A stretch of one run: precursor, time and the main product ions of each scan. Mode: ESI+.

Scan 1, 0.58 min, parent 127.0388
(81.030,4)
(84.048,5)
(84.961,20)
(85.967,4)
(102.966,10)
(109.026,3)
(122.988,4)
(127.039,100)

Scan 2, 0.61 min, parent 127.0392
(84.961,44)
(102.970,13)
(108.045,9)
(116.030,4)
(120.975,3)
(127.038,100)

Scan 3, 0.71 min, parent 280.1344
(104.051,6)
(114.039,3)
(116.071,53)
(117.076,8)
(119.051,13)
(130.048,4)
(131.075,4)
(133.031,4)
(135.987,4)
(136.076,100)
(138.045,3)
(147.039,3)
(150.058,7)
(151.060,6)
(165.058,3)
(182.079,4)
(203.095,4)
(262.108,10)
(262.197,4)
(280.137,8)

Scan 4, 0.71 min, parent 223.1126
(90.066,5)
(96.091,6)
(103.057,4)
(105.072,4)
(119.074,20)
(120.082,22)
(131.051,7)
(155.944,7)
(155.977,5)
(158.096,43)
(159.096,12)
(160.987,4)
(175.116,5)
(176.059,12)
(176.106,100)
(177.111,29)
(177.159,7)
(177.937,4)
(184.957,5)
(190.982,8)
(198.956,14)
(203.059,12)
(216.927,4)
(216.982,12)
(218.098,7)
(220.978,5)
(223.115,8)

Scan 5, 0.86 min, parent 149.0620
(105.036,10)
(106.066,8)
(110.008,8)
(121.962,7)
(126.973,10)
(131.973,6)
(135.040,8)
(141.994,6)
(144.984,7)
(149.061,100)

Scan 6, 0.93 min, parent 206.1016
(118.064,11)
(130.067,4)
(132.080,8)
(142.066,3)
(144.081,10)
(146.060,25)
(159.091,6)
(170.060,5)
(188.070,100)
(189.074,8)

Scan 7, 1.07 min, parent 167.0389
(84.960,100)
(102.968,27)
(107.020,9)
(113.005,6)
(120.081,8)
(124.086,5)
(125.992,7)
(126.052,6)
(126.986,6)
(142.972,4)
(143.947,7)
(143.997,40)
(145.021,9)
(146.024,14)
(151.010,5)
(152.040,5)
(155.033,12)
(161.986,7)
(162.009,20)
(163.030,11)
(167.039,6)

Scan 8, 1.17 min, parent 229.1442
(86.097,38)
(105.935,4)
(116.048,6)
(116.072,100)
(117.074,18)
(118.953,4)
(130.969,3)
(162.947,4)
(163.940,4)
(168.039,4)
(174.990,5)
(175.042,4)
(181.950,4)
(183.025,5)
(183.074,4)
(183.123,3)
(186.947,3)
(198.016,4)
(199.047,5)
(212.087,4)
(212.979,3)

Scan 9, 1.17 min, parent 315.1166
(85.026,5)
(102.089,5)
(116.070,13)
(141.001,6)
(149.033,5)
(149.060,100)
(150.062,4)
(169.128,4)
(171.157,13)
(176.923,5)
(182.950,7)
(204.050,6)
(232.931,5)
(238.988,5)
(245.966,6)
(246.070,6)
(247.004,4)
(256.054,5)
(258.002,4)
(258.997,5)
(262.055,3)
(267.957,5)
(269.980,7)
(285.108,4)
(288.961,6)
(292.975,4)
(293.092,5)
(294.852,4)
(294.993,4)

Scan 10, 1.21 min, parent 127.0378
(81.070,3)
(84.043,6)
(84.960,52)
(86.945,4)
(86.966,3)
(88.021,4)
(97.992,3)
(99.043,3)
(102.973,8)
(108.044,3)
(109.031,3)
(111.039,3)
(120.966,2)
(122.023,4)
(127.039,100)

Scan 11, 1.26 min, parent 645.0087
(185.958,62)
(192.887,40)
(245.124,67)
(280.906,91)
(304.981,47)
(315.940,40)
(337.907,62)
(355.134,53)
(366.032,49)
(384.939,58)
(418.442,60)
(430.928,42)
(435.753,100)
(486.988,58)
(488.886,62)
(492.172,42)
(509.916,73)
(512.178,42)
(516.428,62)
(517.936,36)
(523.567,60)
(527.477,47)
(556.884,58)
(640.640,42)
(645.011,100)

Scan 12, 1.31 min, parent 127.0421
(74.976,4)
(84.959,20)
(98.978,3)
(102.971,11)
(109.033,4)
(117.029,6)
(127.038,100)

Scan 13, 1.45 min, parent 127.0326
(80.051,21)
(81.035,17)
(84.053,19)
(84.960,100)
(86.951,21)
(102.963,21)
(103.997,12)

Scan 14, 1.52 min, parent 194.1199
(84.960,7)
(95.051,5)
(119.085,6)
(128.986,7)
(135.041,26)
(136.042,6)
(136.936,7)
(146.062,7)
(170.950,9)
(170.971,8)
(171.018,11)
(194.118,100)

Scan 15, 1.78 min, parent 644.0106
(90.981,8)
(297.039,8)
(300.096,8)
(338.101,6)
(346.004,7)
(367.016,5)
(367.947,8)
(384.844,5)
(424.387,8)
(429.349,6)
(436.899,10)
(452.150,7)
(462.818,10)
(469.907,5)
(480.255,6)
(488.769,5)
(495.052,9)
(508.807,9)
(524.108,8)
(537.996,8)
(542.014,6)
(547.670,13)
(549.140,13)
(576.803,6)
(577.232,6)
(593.848,6)
(631.328,11)
(632.807,5)
(640.940,7)
(641.004,9)
(644.012,100)

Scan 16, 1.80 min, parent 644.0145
(158.961,4)
(177.974,6)
(188.922,4)
(217.121,4)
(261.154,4)
(268.880,3)
(279.070,3)
(292.094,5)
(309.026,4)
(320.976,6)
(380.013,4)
(387.829,3)
(397.191,4)
(400.971,3)
(412.073,4)
(433.515,5)
(439.997,6)
(451.072,4)
(453.889,3)
(466.083,5)
(473.861,3)
(475.057,3)
(481.048,3)
(488.205,3)
(509.655,7)
(513.836,4)
(515.329,4)
(516.140,4)
(536.853,5)
(556.645,3)
(578.014,3)
(584.725,5)
(599.229,4)
(625.110,4)
(641.012,3)
(644.011,100)

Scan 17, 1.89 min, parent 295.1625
(84.042,8)
(86.086,6)
(104.052,8)
(114.056,6)
(116.068,8)
(119.048,10)
(123.084,6)
(129.095,11)
(136.075,100)
(137.074,6)
(147.108,7)
(157.056,10)
(171.116,23)
(172.112,8)
(176.936,8)
(185.054,11)
(195.025,11)
(195.138,7)
(199.059,8)
(209.030,6)
(213.079,9)
(217.122,11)
(218.117,6)
(220.058,18)
(235.122,8)
(238.861,8)
(248.054,12)
(254.990,9)
(293.225,5)
(295.165,33)

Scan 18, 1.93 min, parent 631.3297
(128.108,6)
(157.051,9)
(159.113,22)
(186.057,6)
(187.107,36)
(245.059,9)
(245.114,84)
(246.114,17)
(269.913,7)
(274.091,28)
(283.109,7)
(286.176,20)
(288.179,6)
(292.104,10)
(315.034,8)
(337.194,9)
(345.764,7)
(346.165,29)
(369.210,7)
(369.248,8)
(380.458,9)
(387.223,20)
(388.227,15)
(445.230,13)
(451.904,6)
(464.768,7)
(472.346,8)
(474.788,9)
(492.920,7)
(496.548,9)
(523.672,7)
(525.073,7)
(551.997,7)
(560.353,8)
(628.287,9)
(631.324,100)

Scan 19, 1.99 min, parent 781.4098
(105.031,6)
(169.062,6)
(187.106,32)
(200.025,6)
(209.090,5)
(229.119,5)
(253.022,5)
(278.159,5)
(296.160,5)
(305.085,5)
(326.191,5)
(355.170,11)
(355.198,14)
(367.205,11)
(381.171,5)
(416.837,5)
(477.874,8)
(490.699,7)
(498.459,7)
(512.567,6)
(525.274,5)
(541.741,5)
(545.195,8)
(553.292,19)
(554.306,13)
(567.286,5)
(585.988,6)
(594.386,5)
(595.297,5)
(596.321,6)
(598.692,5)
(605.238,6)
(614.582,5)
(683.081,7)
(749.956,7)
(781.408,100)

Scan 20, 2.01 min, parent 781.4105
(124.981,3)
(171.125,4)
(181.098,9)
(187.107,35)
(189.118,3)
(199.100,9)
(204.080,3)
(208.103,3)
(209.097,5)
(212.974,3)
(229.116,6)
(258.139,8)
(278.146,4)
(282.149,3)
(296.159,6)
(355.202,26)
(367.194,13)
(368.206,3)
(398.784,3)
(406.748,3)
(443.300,4)
(478.251,4)
(484.103,3)
(496.272,3)
(497.335,3)
(536.286,5)
(552.394,4)
(553.296,17)
(554.281,4)
(595.301,13)
(597.066,4)
(651.934,4)
(660.015,3)
(680.178,3)
(681.443,4)
(781.409,100)

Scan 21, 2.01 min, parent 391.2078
(102.049,8)
(129.055,6)
(131.846,9)
(151.042,6)
(170.098,6)
(181.094,13)
(184.145,7)
(187.108,100)
(188.118,6)
(199.108,29)
(200.104,6)
(201.123,22)
(208.037,6)
(208.109,9)
(209.082,13)
(217.907,6)
(223.993,8)
(229.119,28)
(244.087,7)
(258.917,9)
(263.085,9)
(277.156,7)
(278.149,8)
(279.907,6)
(280.163,9)
(284.147,6)
(285.146,7)
(285.948,9)
(291.247,7)
(346.688,8)
(348.948,6)
(356.029,7)
(367.198,29)
(368.206,23)
(369.212,8)
(369.909,8)

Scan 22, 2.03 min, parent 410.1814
(134.994,7)
(158.098,7)
(197.109,9)
(199.943,11)
(205.040,10)
(207.121,11)
(230.906,12)
(238.097,8)
(242.958,9)
(250.084,9)
(256.968,8)
(273.106,11)
(275.013,11)
(276.161,7)
(279.115,9)
(290.169,7)
(294.113,15)
(298.687,7)
(300.931,14)
(303.200,11)
(304.871,7)
(309.095,7)
(315.999,7)
(324.866,6)
(326.114,6)
(335.132,6)
(341.127,6)
(344.086,11)
(351.129,6)
(351.204,6)
(374.671,10)
(381.171,6)
(388.171,10)
(389.945,6)
(405.868,9)
(410.181,100)

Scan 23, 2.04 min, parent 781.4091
(141.100,3)
(159.058,2)
(169.098,8)
(171.075,2)
(171.112,3)
(172.996,2)
(181.096,3)
(187.109,27)
(188.111,3)
(197.064,2)
(199.107,11)
(229.117,4)
(233.207,2)
(258.144,2)
(270.137,2)
(278.148,2)
(295.173,2)
(326.170,2)
(329.159,2)
(355.196,18)
(366.951,2)
(367.204,8)
(368.195,4)
(404.437,2)
(472.998,2)
(500.708,2)
(535.295,4)
(553.287,7)
(554.284,3)
(595.301,5)
(599.850,2)
(631.347,2)
(682.326,3)
(762.331,2)
(778.934,2)
(781.410,100)

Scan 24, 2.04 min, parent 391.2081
(84.043,7)
(97.068,6)
(120.078,8)
(139.062,9)
(149.022,7)
(171.073,6)
(171.113,16)
(181.104,13)
(181.136,6)
(187.108,100)
(192.034,7)
(196.914,6)
(201.128,13)
(213.095,7)
(219.178,7)
(227.108,7)
(229.117,15)
(230.053,5)
(230.123,12)
(231.936,6)
(245.159,6)
(258.156,7)
(259.066,6)
(264.137,6)
(279.120,14)
(298.157,8)
(310.124,5)
(326.167,8)
(328.151,12)
(332.672,7)
(340.025,7)
(340.089,8)
(355.215,7)
(367.196,32)
(376.389,15)
(389.247,7)

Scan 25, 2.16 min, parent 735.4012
(155.081,7)
(169.095,25)
(186.122,8)
(195.111,29)
(199.103,8)
(203.051,8)
(212.878,8)
(237.124,7)
(242.036,9)
(256.122,8)
(266.094,8)
(266.154,32)
(266.182,13)
(267.140,8)
(274.146,10)
(297.022,7)
(339.418,7)
(348.982,11)
(365.211,27)
(371.075,13)
(371.195,70)
(372.197,20)
(378.026,7)
(389.089,12)
(520.266,10)
(564.444,8)
(569.732,10)
(576.721,7)
(596.391,9)
(605.191,7)
(609.274,9)
(610.857,8)
(633.503,7)
(664.370,16)
(721.422,7)
(735.403,100)

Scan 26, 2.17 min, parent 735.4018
(129.101,4)
(144.070,5)
(169.097,10)
(171.107,5)
(195.112,6)
(204.087,7)
(266.152,10)
(268.160,4)
(274.143,15)
(275.146,6)
(284.123,4)
(289.122,5)
(294.186,8)
(335.132,4)
(341.080,4)
(365.217,10)
(371.190,51)
(371.424,4)
(372.201,5)
(440.830,4)
(468.335,4)
(479.565,4)
(499.714,4)
(514.470,5)
(515.349,4)
(561.424,4)
(566.896,7)
(591.840,4)
(596.034,4)
(620.896,4)
(626.082,5)
(637.231,4)
(645.450,4)
(652.531,4)
(686.781,4)
(735.402,100)

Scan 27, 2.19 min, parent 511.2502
(84.081,6)
(108.045,9)
(126.052,23)
(129.101,6)
(138.055,18)
(139.086,7)
(144.063,27)
(168.064,9)
(171.114,15)
(178.069,9)
(185.059,7)
(186.078,47)
(191.105,14)
(201.124,6)
(204.087,100)
(237.113,8)
(254.155,9)
(288.156,10)
(289.148,9)
(295.969,7)
(304.994,9)
(317.123,7)
(325.185,7)
(328.684,7)
(337.090,11)
(358.077,6)
(384.981,7)
(385.211,65)
(386.199,7)
(387.215,12)
(401.907,6)
(414.442,6)
(460.207,9)
(463.193,7)
(468.727,9)
(487.255,13)

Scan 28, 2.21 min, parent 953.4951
(155.085,5)
(168.069,5)
(173.081,6)
(186.058,5)
(187.104,34)
(197.117,5)
(199.107,14)
(204.086,8)
(209.098,10)
(212.147,7)
(244.126,5)
(254.147,8)
(272.152,12)
(310.162,6)
(314.999,10)
(318.148,6)
(330.176,7)
(355.197,12)
(356.199,7)
(371.186,7)
(399.155,8)
(504.123,6)
(546.498,5)
(549.335,7)
(553.295,30)
(554.313,11)
(556.589,7)
(563.307,10)
(569.282,9)
(582.295,8)
(585.172,5)
(689.811,6)
(851.060,7)
(868.927,8)
(914.856,6)
(953.501,100)

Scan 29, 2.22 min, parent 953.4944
(126.054,8)
(169.097,11)
(173.093,9)
(186.061,7)
(186.076,10)
(187.107,20)
(204.082,7)
(239.099,11)
(254.150,11)
(272.171,11)
(292.067,9)
(355.116,8)
(355.195,30)
(367.199,6)
(368.199,7)
(410.958,7)
(464.221,9)
(547.175,8)
(553.310,28)
(577.103,8)
(599.318,25)
(656.911,8)
(677.270,7)
(679.716,6)
(682.336,9)
(708.890,9)
(726.913,6)
(767.394,9)
(773.867,8)
(780.312,7)
(828.094,7)
(898.890,6)
(918.841,7)
(935.486,7)
(937.535,7)
(953.495,100)

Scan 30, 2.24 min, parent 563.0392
(126.053,4)
(140.072,4)
(156.011,7)
(199.053,4)
(207.057,3)
(240.119,4)
(271.033,13)
(288.139,3)
(292.962,3)
(293.014,100)
(294.015,8)
(295.008,6)
(311.017,10)
(345.001,3)
(363.005,7)
(402.193,3)
(420.008,3)
(438.350,3)
(452.166,4)
(456.934,5)
(461.992,4)
(481.914,4)
(491.597,7)
(495.934,4)
(501.123,4)
(517.601,4)
(533.035,4)

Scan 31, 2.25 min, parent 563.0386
(84.046,3)
(126.054,3)
(157.059,4)
(189.081,4)
(197.048,3)
(213.092,3)
(233.086,3)
(250.006,3)
(271.032,5)
(272.037,3)
(273.041,4)
(282.087,3)
(293.013,100)
(294.016,12)
(295.007,14)
(307.151,5)
(308.988,4)
(311.020,5)
(316.985,4)
(345.002,5)
(345.992,4)
(363.028,4)
(381.135,3)
(385.010,4)
(452.005,3)
(487.340,3)
(489.460,3)
(515.213,3)
(530.497,3)
(547.233,3)
(559.737,3)
(560.278,3)
(561.244,3)

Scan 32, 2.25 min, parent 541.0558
(80.051,4)
(105.036,3)
(156.010,30)
(157.015,9)
(177.019,4)
(186.991,3)
(238.066,4)
(269.144,5)
(270.970,4)
(271.030,100)
(272.035,37)
(272.969,4)
(273.030,17)
(295.002,4)
(298.941,3)
(323.006,4)
(331.976,3)
(335.143,4)
(343.096,3)
(344.998,4)
(345.923,4)
(345.994,5)
(356.425,4)
(363.011,6)
(387.866,3)
(417.219,4)
(436.914,4)
(437.776,4)
(443.919,4)
(460.187,5)
(462.103,7)
(473.037,3)
(474.960,4)
(481.965,4)
(503.882,3)
(523.183,4)

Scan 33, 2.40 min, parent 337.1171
(105.034,33)
(110.064,24)
(125.028,34)
(134.045,26)
(135.116,25)
(143.077,22)
(165.004,30)
(171.006,30)
(173.092,42)
(183.150,33)
(195.052,38)
(195.091,34)
(225.881,37)
(237.003,30)
(240.921,47)
(252.081,30)
(253.055,32)
(258.881,29)
(271.141,32)
(276.886,21)
(292.123,28)
(319.114,100)
(328.214,46)

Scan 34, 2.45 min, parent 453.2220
(116.071,12)
(120.066,7)
(126.011,8)
(140.064,7)
(144.104,9)
(155.081,9)
(198.096,8)
(199.011,7)
(203.123,9)
(215.019,8)
(230.137,9)
(235.990,11)
(239.068,8)
(241.148,7)
(252.091,8)
(255.146,7)
(257.031,7)
(257.999,7)
(274.117,7)
(291.103,7)
(319.112,7)
(322.133,8)
(328.202,19)
(337.086,9)
(349.156,8)
(349.948,10)
(381.996,7)
(384.858,9)
(391.137,11)
(393.203,7)
(394.913,10)
(403.331,8)
(409.915,7)
(437.222,9)
(451.218,16)
(453.224,100)

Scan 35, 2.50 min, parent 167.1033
(84.960,68)
(102.973,11)
(120.982,18)
(123.044,4)
(124.086,13)
(125.986,26)
(126.958,5)
(142.978,6)
(143.996,24)
(145.990,4)
(149.010,5)
(150.067,5)
(151.093,5)
(156.033,7)
(162.001,6)
(167.104,100)

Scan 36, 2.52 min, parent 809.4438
(75.044,5)
(145.100,5)
(154.083,4)
(155.083,8)
(169.097,6)
(171.111,11)
(181.081,5)
(199.103,15)
(204.080,7)
(215.137,72)
(216.146,11)
(229.118,13)
(270.141,6)
(278.129,6)
(280.162,4)
(286.173,10)
(296.157,5)
(327.183,5)
(350.176,4)
(367.154,5)
(383.231,20)
(397.192,7)
(424.198,5)
(453.097,4)
(544.269,5)
(563.321,8)
(581.329,22)
(589.015,5)
(595.299,7)
(596.279,7)
(608.817,5)
(632.336,5)
(644.005,5)
(678.895,6)
(727.409,6)
(809.439,100)

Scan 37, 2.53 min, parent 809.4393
(155.081,3)
(171.111,7)
(187.055,4)
(202.127,6)
(215.140,48)
(216.146,8)
(229.103,4)
(269.177,3)
(290.144,4)
(296.163,4)
(302.153,3)
(326.173,7)
(367.195,14)
(367.981,5)
(368.192,5)
(373.989,3)
(383.230,24)
(428.217,3)
(437.070,3)
(478.129,4)
(485.289,3)
(489.460,4)
(497.334,3)
(510.934,4)
(513.867,3)
(581.323,13)
(582.332,6)
(595.301,7)
(622.024,5)
(644.036,6)
(649.660,4)
(689.968,4)
(692.037,4)
(705.319,4)
(788.303,4)
(809.439,100)

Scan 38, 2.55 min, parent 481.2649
(120.082,6)
(130.053,7)
(156.008,5)
(177.874,8)
(181.097,7)
(187.111,5)
(198.991,6)
(218.072,8)
(229.131,5)
(230.936,5)
(242.959,5)
(258.995,10)
(262.124,5)
(262.907,6)
(276.056,6)
(277.100,8)
(288.009,5)
(304.903,5)
(317.133,6)
(323.188,8)
(325.045,9)
(336.886,5)
(342.067,5)
(344.132,9)
(347.133,8)
(371.964,7)
(379.138,9)
(413.934,7)
(419.174,7)
(421.170,6)
(422.406,6)
(424.720,5)
(446.523,7)
(451.500,7)
(479.241,8)
(481.261,100)

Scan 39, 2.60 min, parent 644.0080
(181.109,9)
(187.103,12)
(204.090,9)
(215.141,6)
(240.982,6)
(255.097,10)
(275.123,6)
(284.115,6)
(327.001,8)
(337.108,8)
(359.187,7)
(363.084,7)
(373.131,7)
(377.011,6)
(389.661,7)
(399.232,6)
(404.877,7)
(416.415,7)
(424.300,6)
(444.815,9)
(457.884,8)
(502.947,7)
(518.892,7)
(521.977,11)
(528.966,7)
(550.953,8)
(556.479,12)
(559.126,7)
(560.374,8)
(600.136,6)
(602.019,9)
(603.071,8)
(625.243,8)
(635.592,10)
(638.326,6)
(644.008,100)

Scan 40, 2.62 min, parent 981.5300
(169.088,12)
(173.098,9)
(181.095,8)
(204.092,10)
(215.139,39)
(272.121,9)
(427.222,11)
(460.265,9)
(461.221,9)
(481.743,8)
(550.978,8)
(574.249,8)
(581.332,10)
(595.014,8)
(597.973,8)
(599.298,12)
(600.310,9)
(609.049,10)
(660.331,8)
(663.547,8)
(675.552,10)
(731.703,9)
(735.878,9)
(803.786,10)
(804.251,9)
(811.919,10)
(814.392,8)
(826.689,10)
(831.348,17)
(831.412,11)
(834.368,8)
(849.159,9)
(891.602,9)
(940.388,10)
(979.107,9)
(981.520,100)

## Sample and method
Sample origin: Homo sapiens
Mass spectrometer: impact
Time: day 6
Extract: ethanol-water (9:1)
Method: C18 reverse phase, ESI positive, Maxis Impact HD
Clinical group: healthy
Material: feces
Project: Malawi Legume Study
Repository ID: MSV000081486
